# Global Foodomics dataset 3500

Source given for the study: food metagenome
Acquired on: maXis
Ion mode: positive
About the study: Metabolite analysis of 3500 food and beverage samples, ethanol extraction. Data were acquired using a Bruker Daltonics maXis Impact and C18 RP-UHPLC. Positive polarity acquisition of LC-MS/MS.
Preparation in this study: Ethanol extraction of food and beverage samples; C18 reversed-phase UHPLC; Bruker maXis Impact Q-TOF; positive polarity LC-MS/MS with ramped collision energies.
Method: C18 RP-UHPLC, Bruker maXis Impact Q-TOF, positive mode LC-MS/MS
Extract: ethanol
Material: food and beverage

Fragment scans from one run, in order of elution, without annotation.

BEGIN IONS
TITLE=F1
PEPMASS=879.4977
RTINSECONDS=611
286.9907 72
287.9923 6
295.8909 4
305.0047 10
305.9815 10
760.4885 9
761.4934 4
767.4596 5
879.4953 100
END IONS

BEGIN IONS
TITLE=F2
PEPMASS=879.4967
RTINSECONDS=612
286.9903 100
287.9874 6
304.9977 13
305.9796 19
741.4308 5
760.4883 7
879.4951 81
END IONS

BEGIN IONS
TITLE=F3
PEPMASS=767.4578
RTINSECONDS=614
120.9681 11
164.0103 5
170.9795 11
184.0763 8
195.0032 11
325.2094 11
465.2391 7
467.2574 6
487.2155 9
489.2364 11
601.5148 6
623.4968 6
627.5394 7
764.5162 9
765.5302 8
767.4586 100
END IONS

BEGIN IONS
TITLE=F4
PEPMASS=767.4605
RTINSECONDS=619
164.0070 2
170.9792 4
195.0020 3
211.0082 2
323.1958 5
325.2089 8
465.2375 5
466.2290 2
467.2600 3
487.2151 7
488.2133 2
489.2330 8
627.5375 4
722.4764 2
764.1968 2
764.5358 2
767.4615 100
END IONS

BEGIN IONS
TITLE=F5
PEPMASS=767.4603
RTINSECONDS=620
170.9804 6
195.0002 2
323.1966 6
324.2040 2
325.2118 9
465.2362 6
467.2515 3
487.2201 6
488.2258 3
489.2361 8
623.5111 2
624.5239 2
627.5296 4
764.5309 3
765.5294 3
767.4576 100
END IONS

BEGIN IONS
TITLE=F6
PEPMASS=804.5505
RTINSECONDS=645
146.9815 18
263.2414 5
317.8770 5
465.2356 5
521.3110 21
522.3134 10
599.4943 6
600.5002 5
621.4904 19
622.4931 7
623.4921 5
745.4766 19
746.4746 11
801.5483 100
802.5477 73
804.5454 36
END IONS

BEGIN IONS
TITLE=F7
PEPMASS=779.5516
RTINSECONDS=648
125.0011 6
146.9826 14
148.9976 19
184.0734 100
185.0746 6
216.9224 5
463.2146 6
573.4869 8
595.4747 12
596.4714 4
632.5697 4
653.5449 11
654.5554 7
719.4637 11
720.4708 5
779.5516 23
END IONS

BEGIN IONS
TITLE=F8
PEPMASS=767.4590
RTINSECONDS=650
170.9809 4
195.0039 6
216.9211 4
323.1960 6
325.2098 8
465.2383 8
467.2559 5
487.2216 6
489.2304 9
765.5142 4
767.4619 100
END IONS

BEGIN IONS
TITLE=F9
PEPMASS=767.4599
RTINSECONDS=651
170.9792 7
195.0022 6
317.8899 3
323.1960 12
325.2184 8
465.2415 8
467.2549 9
468.2583 3
487.2260 9
489.2365 10
765.5197 5
767.4608 100
END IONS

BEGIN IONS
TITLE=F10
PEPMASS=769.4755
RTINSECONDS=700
170.9787 11
195.0054 8
216.9226 4
226.9527 6
325.2101 16
326.2206 4
467.2551 16
468.2560 4
489.2362 30
490.2434 6
767.4608 33
769.4734 100
END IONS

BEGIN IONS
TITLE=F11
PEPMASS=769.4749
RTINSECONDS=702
170.9800 6
195.0057 3
226.9512 5
325.2119 14
467.2588 14
468.2616 3
489.2344 15
490.2410 4
767.4657 17
769.4735 100
END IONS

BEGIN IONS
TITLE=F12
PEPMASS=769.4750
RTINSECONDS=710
158.9629 2
170.9789 5
195.0031 3
211.0111 2
216.9228 2
226.9500 2
325.2116 16
326.2178 2
433.2079 2
467.2538 17
468.2586 4
489.2366 15
490.2400 5
507.2542 1
573.4836 2
767.4615 5
769.4767 100
END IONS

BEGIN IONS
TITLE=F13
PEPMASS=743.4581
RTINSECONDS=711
121.1042 4
133.1021 5
137.1335 5
148.9978 100
167.0083 4
170.9785 6
216.9206 5
295.9003 7
465.2346 5
467.2609 13
485.2609 4
599.5027 55
600.5051 15
619.4712 5
621.4859 95
622.4902 23
639.4885 4
741.4636 5
743.4590 46
END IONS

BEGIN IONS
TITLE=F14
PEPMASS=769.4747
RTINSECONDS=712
170.9801 5
195.0027 1
226.9509 2
325.2117 13
326.2168 3
385.8753 1
467.2532 10
468.2625 2
489.2367 11
490.2372 3
766.5349 1
767.4537 4
769.4753 100
END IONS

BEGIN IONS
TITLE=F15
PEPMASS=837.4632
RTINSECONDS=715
226.9512 6
325.2142 5
467.2481 6
489.2285 7
769.4745 100
770.4797 58
771.4792 15
END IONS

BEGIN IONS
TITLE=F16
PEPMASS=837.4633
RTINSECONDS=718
226.9513 5
467.2556 6
769.4775 100
770.4816 50
771.4826 13
END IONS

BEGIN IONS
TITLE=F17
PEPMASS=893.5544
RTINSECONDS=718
218.9245 6
226.9510 6
467.2585 4
539.2430 100
540.2468 37
541.2518 9
559.5139 5
560.5168 4
614.2508 5
615.2581 28
616.2675 10
769.4730 41
770.4810 16
893.5536 46
END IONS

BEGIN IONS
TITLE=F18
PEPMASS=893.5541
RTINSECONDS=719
158.9630 5
218.9200 6
226.9525 8
539.2432 100
540.2405 38
541.2531 8
559.5287 6
614.2554 6
615.2548 32
616.2611 10
769.4758 52
770.4835 15
893.5591 27
END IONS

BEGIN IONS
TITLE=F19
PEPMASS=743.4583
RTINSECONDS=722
133.1025 5
148.9976 91
226.9522 5
263.2379 12
301.2154 4
465.2314 7
467.2542 31
485.2699 9
487.2219 4
599.5059 51
600.5119 15
621.4857 100
622.4909 23
639.4861 7
741.4920 6
743.4614 45
END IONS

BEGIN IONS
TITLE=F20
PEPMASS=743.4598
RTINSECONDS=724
148.9973 100
167.0087 11
317.8795 6
439.2251 4
465.2319 8
467.2558 21
485.2613 5
599.5054 50
600.5061 16
619.4575 4
621.4866 96
622.4863 32
639.4891 6
741.4489 4
743.4569 35
END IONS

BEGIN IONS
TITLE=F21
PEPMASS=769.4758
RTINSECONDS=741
170.9790 5
211.0132 1
226.9518 3
325.2127 22
326.2145 4
327.2215 1
433.2106 1
467.2542 10
468.2609 2
489.2343 15
490.2399 5
767.4397 2
767.4843 1
769.4746 100
END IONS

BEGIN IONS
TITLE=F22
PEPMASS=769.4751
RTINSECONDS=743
170.9823 3
226.9517 2
317.8758 1
325.2117 16
326.2150 4
327.2204 1
433.2106 3
453.8568 1
467.2536 8
468.2578 2
489.2356 14
490.2386 3
767.4639 3
769.4750 100
END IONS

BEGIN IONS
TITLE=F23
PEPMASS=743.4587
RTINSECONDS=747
123.1179 5
148.9975 85
170.9783 5
220.9502 4
263.2338 8
301.2082 6
323.1982 6
465.2406 10
467.2566 20
487.2172 9
599.5071 35
600.5086 14
619.4608 4
621.4850 74
622.4882 25
743.4620 100
END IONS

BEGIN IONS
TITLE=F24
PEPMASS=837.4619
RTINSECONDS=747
226.9539 6
325.2154 9
467.2485 5
489.2386 5
769.4759 100
770.4758 50
771.4841 15
773.4967 5
END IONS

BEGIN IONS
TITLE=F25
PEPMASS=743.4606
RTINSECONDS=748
123.1171 6
148.9973 92
167.0102 5
170.9794 5
263.2377 5
295.8921 4
301.2094 7
317.8759 7
323.1952 6
443.2561 7
465.2390 14
466.2319 6
467.2469 16
485.2665 5
487.2225 13
488.2234 5
599.5043 45
600.5041 8
621.4880 72
622.4919 20
741.4385 4
741.4935 4
743.4587 100
END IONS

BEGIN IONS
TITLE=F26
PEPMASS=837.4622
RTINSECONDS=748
226.9526 6
325.2102 5
489.2428 4
767.4464 4
769.4752 100
770.4775 53
771.4871 17
END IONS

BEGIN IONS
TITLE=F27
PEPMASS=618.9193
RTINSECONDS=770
333.9494 18
351.9536 18
368.9544 21
393.9687 21
413.9821 20
415.9710 37
455.9845 22
475.9966 27
477.9875 37
540.0059 100
558.0102 49
615.5799 46
616.5773 34
END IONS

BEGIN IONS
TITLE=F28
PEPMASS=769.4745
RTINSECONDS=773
170.9793 7
226.9516 3
317.8759 2
325.2105 19
326.2075 3
433.2116 1
467.2536 12
468.2530 3
469.2651 1
489.2358 14
490.2393 4
491.2512 2
745.1796 2
767.4636 3
769.4755 100
END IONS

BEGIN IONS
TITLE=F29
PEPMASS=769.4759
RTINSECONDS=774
158.9670 2
170.9778 6
211.0127 1
226.9532 3
317.8741 2
325.2127 16
326.2111 3
467.2535 11
468.2538 3
489.2355 15
490.2405 3
491.2349 1
767.4600 3
769.4747 100
END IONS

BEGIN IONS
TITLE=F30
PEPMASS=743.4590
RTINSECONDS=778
95.0869 3
148.9966 51
170.9782 7
295.8977 3
301.2097 8
302.2183 3
323.1968 9
443.2643 4
465.2366 11
466.2362 4
467.2509 8
485.2651 3
487.2188 7
488.2273 3
599.5036 21
600.5025 7
621.4836 34
622.4910 10
743.4590 100
END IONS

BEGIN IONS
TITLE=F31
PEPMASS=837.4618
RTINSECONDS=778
226.9467 6
325.2108 7
362.9292 4
467.2551 6
489.2331 6
767.4637 8
769.4740 100
770.4803 64
771.4772 16
END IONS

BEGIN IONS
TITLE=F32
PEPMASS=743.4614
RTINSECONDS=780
133.1034 2
148.9978 36
167.0100 4
170.9825 5
301.2109 13
317.8753 2
323.1980 5
436.9475 2
443.2512 4
465.2329 12
466.2421 5
467.2509 6
485.2567 2
487.2176 11
488.2198 3
599.5062 16
600.5201 4
621.4863 36
622.4888 13
639.4977 2
741.4459 3
743.4591 100
END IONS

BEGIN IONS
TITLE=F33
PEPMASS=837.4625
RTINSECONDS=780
158.9662 4
226.9524 12
467.2547 6
489.2328 12
769.3019 5
769.4734 100
770.4803 42
771.4797 18
773.5092 7
END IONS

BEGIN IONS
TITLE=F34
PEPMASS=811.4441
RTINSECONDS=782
216.9218 6
226.9533 7
301.2090 6
743.4583 100
744.4647 41
745.4758 16
746.4751 5
END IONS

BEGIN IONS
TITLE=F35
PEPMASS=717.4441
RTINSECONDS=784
109.1016 6
148.9972 100
216.9218 6
226.9444 8
437.2064 14
443.2492 6
461.2024 19
462.2040 7
465.2394 15
573.4861 46
574.4943 16
575.5040 8
595.4683 98
596.4730 14
717.4459 49
END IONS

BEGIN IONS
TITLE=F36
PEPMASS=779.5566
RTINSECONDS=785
146.9811 15
148.9974 18
184.0729 100
185.0770 8
226.9518 7
595.4727 16
596.4777 6
632.5642 5
653.5447 16
654.5565 7
719.4642 12
721.4797 5
739.4276 10
740.4321 5
779.5522 28
END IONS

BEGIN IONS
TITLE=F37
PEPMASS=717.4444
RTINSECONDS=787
95.0872 5
120.9704 4
124.9351 7
142.9481 5
148.9977 79
167.0084 7
195.0030 4
263.2422 7
306.2841 4
337.2747 6
437.2039 22
438.2080 11
443.2596 11
461.2047 30
462.2093 5
465.2427 8
573.4896 36
574.4969 9
575.5056 71
576.5084 21
577.5163 11
595.4687 54
596.4689 16
597.4960 7
599.4993 9
619.4673 7
621.4886 7
623.4828 5
715.3801 6
715.4266 10
717.4443 100
END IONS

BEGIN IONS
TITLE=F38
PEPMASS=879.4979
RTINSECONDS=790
158.9644 6
200.9514 50
226.9522 25
268.9831 4
283.0212 5
286.9909 80
287.9935 9
305.0014 12
336.9280 57
362.9276 6
378.9095 4
404.9156 39
430.9198 3
472.9033 22
540.8903 12
608.8807 5
743.4656 6
744.4603 3
879.4983 100
END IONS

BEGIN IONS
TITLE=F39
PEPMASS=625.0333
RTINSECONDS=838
477.9906 5
540.0046 12
558.0168 4
622.0291 100
623.0315 18
END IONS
